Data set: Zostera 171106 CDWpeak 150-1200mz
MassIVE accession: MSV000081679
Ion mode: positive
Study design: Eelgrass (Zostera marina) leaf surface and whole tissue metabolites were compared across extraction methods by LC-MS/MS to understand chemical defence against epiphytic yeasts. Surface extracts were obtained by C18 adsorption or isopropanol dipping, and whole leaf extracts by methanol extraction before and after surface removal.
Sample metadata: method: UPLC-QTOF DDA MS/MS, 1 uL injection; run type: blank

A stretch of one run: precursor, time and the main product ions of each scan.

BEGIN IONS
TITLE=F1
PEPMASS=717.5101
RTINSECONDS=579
153.0514 400
225.2249 191
281.2469 168
296.2798 227
307.2327 200
323.1866 150
363.2578 150
377.3056 182
419.1793 195
425.3042 150
425.3262 218
425.3500 377
426.3316 145
433.2987 595
439.3550 391
447.3004 560
447.3128 447
448.3088 391
448.3418 168
461.3091 463
461.3371 886
462.3195 332
462.3448 182
463.3556 173
475.3362 477
475.3560 231
493.5915 204
534.5630 154
537.4830 200
565.5159 966
565.5366 851
566.5315 254
587.5059 999
588.5179 613
603.3990 204
705.1458 154
END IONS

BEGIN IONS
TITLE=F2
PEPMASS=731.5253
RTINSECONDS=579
181.0807 686
182.0924 179
195.0993 575
209.1201 321
270.3245 223
283.2687 185
295.2272 198
377.1711 192
399.1743 192
414.1018 290
439.3446 297
440.3225 185
445.2904 185
453.3889 309
461.3223 562
461.3420 315
475.3373 446
475.3614 829
476.3398 661
476.3575 517
477.3145 439
482.4081 216
489.3585 999
503.3748 260
517.4017 358
519.4149 402
523.4790 241
538.4799 284
551.5059 976
558.9537 260
562.6460 229
573.4916 433
588.2721 216
631.4836 247
632.3438 185
691.4417 216
END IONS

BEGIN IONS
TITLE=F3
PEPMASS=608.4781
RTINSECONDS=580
283.2594 999
595.9777 251
END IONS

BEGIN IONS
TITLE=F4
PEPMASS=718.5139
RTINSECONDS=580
153.0585 449
310.2032 136
311.2937 132
363.2545 200
397.2847 149
405.2562 132
411.3119 196
421.2528 175
425.3171 162
425.3315 175
426.3283 170
433.2950 766
439.3402 319
447.3094 396
461.3338 901
461.3799 136
462.3318 200
475.3377 179
475.3523 191
476.3500 170
490.4435 209
491.3561 149
495.2468 162
546.4406 145
565.5226 712
565.5408 745
566.5293 175
573.5162 136
574.5160 149
587.5056 999
588.5187 813
588.5369 258
601.5254 140
628.5616 128
693.4591 166
707.8261 128
END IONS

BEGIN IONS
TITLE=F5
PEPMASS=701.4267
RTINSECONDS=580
153.0475 507
154.1525 526
179.1246 526
209.0995 487
223.0620 467
254.1219 740
269.0085 565
269.2391 643
283.2573 999
283.2669 851
307.2242 565
335.2028 585
341.0228 467
343.9038 682
355.0829 565
356.0769 507
357.0847 740
405.3036 487
419.2950 643
423.2645 779
425.3200 857
447.3044 837
454.3805 818
462.3476 467
477.3867 662
505.3039 565
521.8530 818
542.0863 877
551.3228 877
551.3417 565
573.4863 954
604.3335 565
607.3972 467
612.4840 467
690.9500 954
END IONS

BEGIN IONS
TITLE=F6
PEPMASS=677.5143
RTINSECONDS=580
168.0629 350
211.1039 839
252.2216 350
298.2689 364
310.3195 392
313.2563 364
316.3897 336
347.2475 322
349.1765 686
365.1573 518
377.2691 336
383.3355 560
385.3379 392
407.2099 350
421.1999 378
423.2228 308
424.0706 336
433.3452 378
438.2279 308
451.2701 448
480.9582 308
491.3530 999
493.3452 350
495.2552 350
514.4899 476
519.4470 336
534.4644 308
546.1146 350
561.4175 350
595.2215 378
608.3055 811
634.5186 322
640.5749 797
642.5684 350
END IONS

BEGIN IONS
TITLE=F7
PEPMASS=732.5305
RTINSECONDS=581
181.0873 187
209.1075 87
239.2448 55
293.1490 84
314.2582 70
359.2310 70
421.2150 72
435.3440 75
439.3523 139
453.3673 120
461.3082 103
461.3322 139
462.3276 151
467.3945 99
475.3441 999
476.3367 163
476.3545 78
477.3341 58
489.3576 387
505.3547 58
514.4228 60
537.4728 81
537.5282 103
546.4814 117
551.4975 153
553.5040 70
559.4749 67
564.9020 54
571.6066 52
573.4705 74
573.4908 120
596.4094 60
619.4966 69
700.5070 100
717.3926 69
732.5265 54
END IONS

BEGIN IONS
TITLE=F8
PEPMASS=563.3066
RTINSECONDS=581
155.0562 123
165.1661 123
169.0470 204
175.1161 117
238.9075 134
239.7847 117
252.1716 117
280.1669 158
283.3014 152
307.2735 140
309.1231 210
309.2776 199
321.1362 794
354.3362 199
370.3182 117
396.2269 263
405.2533 128
411.3004 123
412.3128 128
428.4221 158
433.2764 218
433.2981 999
433.3158 223
434.2911 467
435.2893 234
435.3099 263
445.3494 140
447.3110 344
461.3316 140
481.7811 123
521.9056 175
525.4109 175
542.1441 128
545.3861 134
546.0207 496
END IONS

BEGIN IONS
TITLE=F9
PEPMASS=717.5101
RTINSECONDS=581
153.0557 257
167.0686 208
239.2194 127
412.3074 112
419.2987 160
433.2976 190
437.0566 123
439.3350 171
439.3545 209
447.2854 400
447.3094 840
447.3254 485
448.3143 268
461.3166 531
462.3307 541
463.3110 157
473.2876 119
475.4705 119
476.3338 112
489.3653 182
501.3230 112
519.3980 145
535.1533 116
544.3401 119
551.5035 164
565.4881 186
565.5095 295
565.5298 873
566.5234 333
574.4995 110
587.3909 212
587.4780 168
587.5110 999
588.5059 235
588.5259 119
672.3727 123
END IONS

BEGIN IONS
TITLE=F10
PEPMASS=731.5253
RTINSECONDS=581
181.0866 670
195.0976 241
209.1150 182
399.1887 104
421.2107 104
433.2964 111
447.3111 122
449.1830 133
461.1384 152
461.3045 152
461.3323 159
465.6784 104
475.3294 501
475.3536 625
476.3364 326
477.3205 111
477.3539 107
485.0477 107
489.3585 999
489.3752 352
490.3485 211
491.3471 292
495.4438 218
503.3681 339
523.4999 200
537.4818 122
542.3215 104
551.5089 289
559.4694 144
559.4901 222
573.4894 355
574.4756 207
605.7509 107
671.1629 122
712.6023 167
END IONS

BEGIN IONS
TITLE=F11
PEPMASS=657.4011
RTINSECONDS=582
153.1318 828
201.1300 974
251.1262 901
281.2498 463
283.2510 609
293.2383 487
297.2760 633
297.3171 706
298.2719 487
320.2369 706
321.2541 512
340.2358 463
379.1454 463
396.4245 731
443.3368 609
453.2538 536
480.8975 804
487.3159 463
499.3763 512
501.5293 999
519.3058 487
524.4290 512
534.3949 560
545.3861 463
546.4107 487
547.4133 536
555.3621 463
557.4669 804
558.3514 512
578.3713 609
598.5649 463
619.4748 609
622.6115 463
640.6205 536
642.6299 926
END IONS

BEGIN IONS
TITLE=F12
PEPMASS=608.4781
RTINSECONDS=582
283.2621 999
571.5131 376
608.4816 477
END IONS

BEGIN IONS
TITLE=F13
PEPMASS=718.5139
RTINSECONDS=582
153.0518 702
163.1430 131
223.0937 257
310.2815 157
331.6956 163
349.2005 141
391.2414 204
399.4214 183
433.2951 335
434.2996 141
439.3388 451
447.3098 999
448.3260 330
449.6744 136
461.3073 543
461.3266 619
461.3466 316
462.3204 358
462.3479 261
475.3454 304
489.3654 183
496.0702 173
540.6564 173
565.4929 267
565.5224 922
565.5472 383
566.5057 194
567.5031 194
577.4946 157
587.4890 302
587.5076 799
588.4982 508
606.0698 163
607.4348 136
END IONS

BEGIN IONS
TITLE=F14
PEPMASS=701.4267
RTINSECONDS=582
161.0528 620
191.1014 400
191.1845 420
195.0731 539
227.1172 559
263.0583 759
267.0032 500
275.1731 559
281.2428 420
311.2929 759
319.2248 899
357.0581 439
363.1841 439
417.3427 420
419.2715 519
433.3064 679
433.3275 659
434.2045 459
439.3365 400
447.3054 579
447.3469 400
448.3286 579
453.3795 719
459.0331 400
495.2528 420
545.2612 639
551.3383 999
551.7164 439
563.3421 559
566.5058 620
587.5254 420
611.4977 620
628.5735 899
662.2057 420
666.5908 459
667.5834 400
END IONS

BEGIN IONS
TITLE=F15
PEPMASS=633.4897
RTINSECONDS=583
222.0375 76
227.1302 79
235.1342 218
236.2403 79
297.2880 114
322.2498 105
323.7034 83
363.1275 83
364.1286 117
368.0195 93
379.1581 999
379.1839 104
381.1314 73
381.1520 248
389.2379 86
414.3172 121
416.2760 114
462.3313 218
466.4153 124
470.6537 93
481.4346 97
491.3411 173
495.5905 107
500.3587 83
563.3903 104
582.0344 97
602.3756 104
616.9314 180
END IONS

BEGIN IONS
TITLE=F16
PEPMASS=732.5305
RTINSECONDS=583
171.1080 257
181.0851 306
195.0997 525
195.1196 180
203.0753 175
209.1168 317
358.2730 169
388.8568 175
395.3278 180
409.8572 229
439.3313 240
453.3474 306
453.3641 306
461.3276 835
462.3381 191
468.3850 202
475.3151 377
475.3297 472
475.3508 999
475.3779 173
476.3303 600
476.3490 754
481.4275 235
489.3491 411
489.3687 295
490.3518 239
503.3801 207
538.4920 388
544.0186 246
551.5018 874
558.5306 224
559.4673 421
573.4791 367
573.5001 512
587.5295 191
591.3736 207
END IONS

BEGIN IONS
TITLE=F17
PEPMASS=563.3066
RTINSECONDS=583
173.0198 231
207.1467 315
266.2510 221
268.2809 368
281.2931 242
283.2621 252
296.3085 263
309.2881 631
321.1344 999
337.1901 315
354.3376 231
365.2465 305
376.3279 221
416.3098 273
418.2636 252
423.2512 347
430.2026 242
433.2859 421
437.3324 242
441.7967 347
447.3151 389
457.3989 221
462.3529 242
479.3272 704
493.2986 231
522.5193 221
END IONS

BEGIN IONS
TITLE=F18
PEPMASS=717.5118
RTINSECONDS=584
153.0505 228
311.1421 132
311.2906 186
377.2985 128
379.3477 128
420.2835 149
423.2018 248
425.3251 257
425.3465 161
433.2849 180
433.3029 465
439.3594 202
440.3619 141
447.3122 990
448.3051 261
449.3302 128
453.3644 132
461.3186 711
461.3369 516
462.3322 567
462.3511 158
463.3427 195
464.2329 190
465.3819 240
475.3345 182
477.3515 141
525.3636 141
552.5113 174
564.9786 137
565.4910 233
565.5162 556
565.5404 238
573.4993 207
587.5031 999
587.5289 445
588.5128 430
END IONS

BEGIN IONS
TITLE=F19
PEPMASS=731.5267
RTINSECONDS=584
181.0821 140
181.0998 87
182.0765 70
278.1509 188
313.2798 99
383.3574 72
391.2052 75
393.2805 70
402.6871 80
421.7863 77
437.2333 68
454.3632 333
461.3188 94
461.3336 94
467.3810 82
475.3241 96
475.3519 999
476.3465 145
477.3058 80
488.9089 80
489.0858 87
489.3633 282
503.3691 101
517.3913 157
531.4429 109
537.4965 135
538.5070 89
546.4689 106
548.3290 87
551.4970 150
559.3289 72
561.4623 82
573.4904 413
574.5017 94
668.9709 133
731.5233 79
END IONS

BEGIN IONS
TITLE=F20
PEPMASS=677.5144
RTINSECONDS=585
169.0567 451
219.0499 500
223.1735 354
252.2317 725
253.2186 677
262.2409 725
263.1620 677
297.1540 387
297.2746 419
317.2291 515
347.2926 999
367.2944 451
367.7969 467
379.3202 419
380.2188 419
392.4276 435
412.3225 435
412.6695 403
423.2238 354
430.2692 338
461.3780 419
464.2880 645
491.3455 822
492.6774 532
505.2927 435
505.3572 595
505.3737 388
514.8982 338
529.4995 419
532.3737 483
547.4809 403
561.4247 354
578.3871 387
636.4726 548
640.5989 387
641.5648 500
END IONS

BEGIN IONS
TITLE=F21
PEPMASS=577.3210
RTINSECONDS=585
153.0494 351
169.2000 223
193.0799 255
220.2228 223
282.2893 723
295.1534 234
305.1774 266
308.1963 330
321.3074 234
322.3229 521
328.8616 308
336.1529 277
349.1611 415
351.2153 564
367.1482 521
397.2884 308
413.2895 287
419.2691 351
421.1512 277
433.2890 255
439.3448 479
447.3068 999
447.3259 718
448.3050 585
454.4902 287
475.3504 319
480.3482 223
486.5192 425
507.3284 393
507.3560 564
531.2844 234
END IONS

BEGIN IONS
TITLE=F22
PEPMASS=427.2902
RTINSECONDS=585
245.1600 125
246.1572 125
273.0860 125
301.1098 96
309.2773 413
310.2915 195
311.2848 468
311.2941 999
311.3076 156
312.2851 181
312.3035 325
355.2971 140
361.9742 100
386.9766 170
427.2853 144
END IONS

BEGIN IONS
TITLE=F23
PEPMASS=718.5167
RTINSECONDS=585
153.0546 410
181.0877 181
201.9411 229
238.1459 193
250.0690 253
310.2895 235
325.2337 187
425.3142 338
433.3084 320
439.3500 434
447.3073 844
447.3881 271
448.3123 374
461.3256 476
461.3489 434
462.3250 193
466.3289 217
467.4165 205
475.3477 573
477.3557 181
480.3871 283
485.7585 205
490.3326 306
537.4822 271
565.5152 790
565.5320 371
566.5161 475
567.5393 199
587.1742 181
587.5008 999
588.4987 217
601.5365 235
618.9194 362
651.1509 187
702.6654 223
718.5264 226
END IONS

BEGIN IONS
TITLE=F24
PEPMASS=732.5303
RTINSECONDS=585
163.0743 413
167.0731 152
169.0395 136
181.0829 361
195.0976 444
279.1292 152
300.2052 157
317.2139 141
353.0704 256
429.1956 146
439.3412 225
448.3219 167
461.3306 528
461.3731 214
463.2966 131
468.3485 183
474.7648 172
475.3175 230
475.3424 999
475.3622 193
476.3545 246
478.3255 199
490.3403 272
490.3955 157
491.3109 167
503.3935 335
503.6988 131
527.4441 167
537.5015 167
551.5029 413
552.5107 209
559.4793 429
573.4860 416
573.5026 230
717.6499 136
725.0072 141
END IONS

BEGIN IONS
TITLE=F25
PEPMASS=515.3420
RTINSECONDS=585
259.0645 213
283.2667 307
287.1211 378
344.0227 272
351.2098 319
357.1944 213
398.2514 213
401.1854 236
412.7505 248
455.4026 355
467.0621 295
472.7533 213
475.2549 449
477.3480 272
515.3349 999
END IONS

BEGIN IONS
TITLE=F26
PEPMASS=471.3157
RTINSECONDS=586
211.1109 999
245.1922 247
285.2444 440
375.2918 312
380.1253 279
390.2118 226
403.2415 236
425.3195 290
426.2711 430
429.2639 269
471.3131 988
END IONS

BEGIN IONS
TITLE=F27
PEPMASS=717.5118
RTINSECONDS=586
153.0442 303
167.0728 193
310.2851 226
351.2166 182
386.3094 176
412.3143 149
425.3201 204
426.3450 220
433.2915 182
438.3686 182
439.3391 199
439.3517 200
447.2946 828
447.3145 708
448.3239 242
461.3187 897
462.3278 369
462.3520 281
475.3568 176
505.3799 209
551.5099 154
559.4607 182
565.5166 860
565.5334 877
565.5686 220
566.5261 733
570.2484 215
574.0303 303
575.1059 198
587.4944 675
587.5223 999
588.5092 209
589.5093 267
589.5336 217
630.3800 226
676.5519 220
END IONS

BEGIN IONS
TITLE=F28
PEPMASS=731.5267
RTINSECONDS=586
181.0838 655
182.0732 172
195.0995 341
197.0829 134
209.1250 248
239.2385 150
255.0975 267
406.7479 102
440.3587 204
447.3110 99
449.3699 121
461.3281 117
461.3462 300
475.3163 96
475.3397 999
475.3635 134
476.3465 376
476.3723 108
477.3486 143
489.3629 243
490.3632 118
503.3802 121
503.4113 99
531.4130 137
537.4692 89
538.5139 185
551.4865 130
551.5140 413
573.4832 216
574.4872 118
591.4299 134
646.6608 102
647.0013 99
653.3847 204
674.8582 111
693.6350 140
END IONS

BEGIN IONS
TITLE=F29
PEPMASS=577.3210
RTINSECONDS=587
153.0515 243
167.0720 158
169.0372 219
265.1765 122
282.2177 188
282.2742 522
301.0824 134
305.1774 152
321.1606 146
336.9491 152
349.2428 122
357.0897 182
361.2507 128
405.2235 146
405.2978 158
410.3177 200
418.3433 164
419.3016 134
425.3379 140
433.2927 255
435.3240 122
444.3430 225
447.2885 323
447.3037 999
448.3096 310
461.3227 334
463.3594 146
489.0907 188
504.3857 152
516.3365 146
523.4239 128
532.4215 188
539.2913 158
561.3936 164
563.5778 182
577.3145 280
END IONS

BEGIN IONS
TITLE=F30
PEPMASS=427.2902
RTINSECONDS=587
253.7260 83
254.2963 80
254.7299 150
302.1507 58
309.2700 74
309.2778 145
309.2925 83
310.2805 77
311.2952 999
312.2818 58
318.8268 98
355.2795 89
359.6618 61
360.1737 104
362.2751 58
381.2336 55
385.1930 117
387.2463 64
398.3152 58
399.2530 67
399.3037 110
408.3861 77
411.3104 61
412.2365 80
421.1221 95
END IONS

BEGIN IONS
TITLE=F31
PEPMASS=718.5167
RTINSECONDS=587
153.0530 222
167.0694 92
242.7787 133
305.1730 102
324.1590 157
338.3185 154
347.3427 120
392.1953 99
411.3026 236
416.4676 133
425.3488 178
439.3300 126
439.3488 126
447.1879 109
447.3068 314
447.3251 130
447.3522 96
448.3044 126
461.3317 851
475.3481 107
541.4467 140
546.6861 99
564.8185 120
565.4926 152
565.5183 999
565.5529 93
566.5383 304
569.7725 96
575.3896 113
587.5038 674
587.5398 252
588.5061 168
589.5213 99
589.5487 96
676.5331 106
678.5380 116
END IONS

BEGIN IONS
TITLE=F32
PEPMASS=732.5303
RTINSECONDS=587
181.0853 415
195.0999 396
195.1454 302
196.1056 283
205.1603 433
209.0817 292
223.1303 367
239.2354 433
252.2447 386
293.1478 273
379.2050 386
433.2325 245
447.3182 405
453.3665 415
461.3220 820
462.3233 339
467.3897 264
475.3014 264
475.3412 999
476.3561 318
489.3542 968
489.3730 595
491.2905 302
523.4807 688
551.5131 801
552.5151 481
559.0685 273
562.4492 254
573.5069 311
574.5002 490
588.5246 264
589.4587 424
589.5004 462
708.8031 490
719.3669 264
732.5341 528
END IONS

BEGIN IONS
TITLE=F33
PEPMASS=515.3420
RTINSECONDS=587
172.1086 726
172.1177 257
173.1115 445
202.0880 257
232.1107 211
244.0341 222
246.0481 257
261.0083 234
261.0237 316
277.1468 257
284.2660 234
289.1805 222
303.1606 234
311.9964 222
333.1324 620
345.1770 269
388.3337 351
477.3092 211
477.4037 421
480.3048 211
481.8273 433
496.4354 363
515.3470 999
END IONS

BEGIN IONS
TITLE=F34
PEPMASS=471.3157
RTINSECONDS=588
172.1134 999
184.0561 259
189.0917 176
214.1759 194
227.1516 166
268.0360 231
268.2819 176
269.1537 305
270.0212 194
270.0313 166
271.2517 176
272.0244 185
297.0020 166
339.0501 277
371.2583 194
401.1996 407
419.3579 296
429.0699 185
429.3098 203
432.1761 250
433.3421 166
441.3188 259
471.3095 971
END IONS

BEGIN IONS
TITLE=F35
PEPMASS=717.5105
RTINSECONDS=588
153.0494 544
153.0556 215
173.9730 122
281.2506 131
310.2725 172
311.2946 122
411.3120 226
435.2873 230
439.3493 271
443.4216 122
447.3102 506
448.3251 266
454.3412 235
461.3156 252
461.3354 921
490.3507 131
537.5072 244
551.5104 113
562.4769 181
563.9594 122
565.5044 406
565.5223 999
565.9108 113
566.5211 872
567.5207 113
574.5020 443
587.5031 861
587.5261 490
588.4918 804
589.4551 108
681.6058 126
704.6887 122
717.5090 203
END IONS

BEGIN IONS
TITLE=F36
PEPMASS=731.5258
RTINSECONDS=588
175.0609 87
181.0845 223
223.1351 68
225.2087 68
243.1413 95
277.1884 87
303.3466 103
349.2466 68
384.7253 66
405.7663 87
407.3371 71
414.0193 74
422.8626 90
427.7258 71
439.3245 63
448.2634 76
461.3393 280
463.3091 100
475.3484 999
477.3720 66
478.4478 97
489.3529 154
489.3735 192
490.3627 82
491.4203 74
503.3806 68
524.4960 253
531.8749 111
557.3196 200
575.4288 198
579.5300 87
595.4487 79
603.5323 63
615.5080 92
617.5029 87
627.5049 74
END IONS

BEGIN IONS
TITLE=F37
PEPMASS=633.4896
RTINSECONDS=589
211.0996 216
232.1959 208
312.1048 165
349.2419 187
360.2459 194
379.1475 999
381.1478 259
381.1614 436
389.2148 316
389.3040 273
414.3678 172
419.8633 165
447.3159 172
447.3438 208
461.3348 201
463.3512 244
468.9055 180
469.3712 172
475.3332 208
503.3747 266
519.3800 201
534.4830 431
589.5098 345
614.5867 201
621.3277 438
END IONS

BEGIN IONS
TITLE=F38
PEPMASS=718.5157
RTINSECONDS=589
153.0512 457
153.0587 321
163.0779 216
226.1257 126
239.2379 126
279.1933 147
295.3017 242
406.2114 126
425.1044 158
428.3456 142
433.1974 142
434.2936 247
439.3392 852
439.3612 261
447.3070 889
448.3354 137
461.3027 573
461.3283 999
461.3501 195
462.3433 232
551.4808 132
552.5148 137
565.5038 281
565.5251 470
566.5284 526
573.4699 205
573.5112 158
574.1955 142
587.4944 147
588.5010 218
588.5219 126
589.5047 258
604.4951 174
676.5327 132
676.6245 163
678.7084 179
END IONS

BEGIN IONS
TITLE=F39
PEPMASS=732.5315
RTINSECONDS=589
151.1471 147
169.0492 120
181.0874 183
182.0752 152
183.0744 116
190.1750 116
225.2140 134
250.1456 187
283.2632 120
311.3084 125
347.8574 143
375.2198 152
414.8516 120
419.2704 134
461.3130 165
467.3774 192
472.1718 147
475.3391 999
476.3475 589
476.3690 228
477.3410 263
488.9998 192
489.3632 406
490.3631 178
491.3509 183
513.4520 125
551.5176 194
559.4650 157
559.4826 191
563.3380 143
573.4609 174
574.4890 192
599.1960 161
616.5090 241
688.9907 125
690.9631 152
END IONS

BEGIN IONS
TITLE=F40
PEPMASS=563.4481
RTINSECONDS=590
167.0297 459
180.0994 380
211.1012 400
249.2184 380
252.1617 539
282.2830 999
308.1232 500
321.1280 360
335.1612 380
337.1696 479
341.2542 400
347.1473 619
350.1060 400
359.1711 400
394.2951 419
411.3334 519
420.3348 479
422.8568 419
434.3063 380
439.7880 839
447.3206 400
447.3354 380
448.1318 380
448.3730 459
449.3023 899
449.3146 599
450.3311 539
464.3441 400
482.8055 779
491.3334 380
495.4247 479
546.4918 440
END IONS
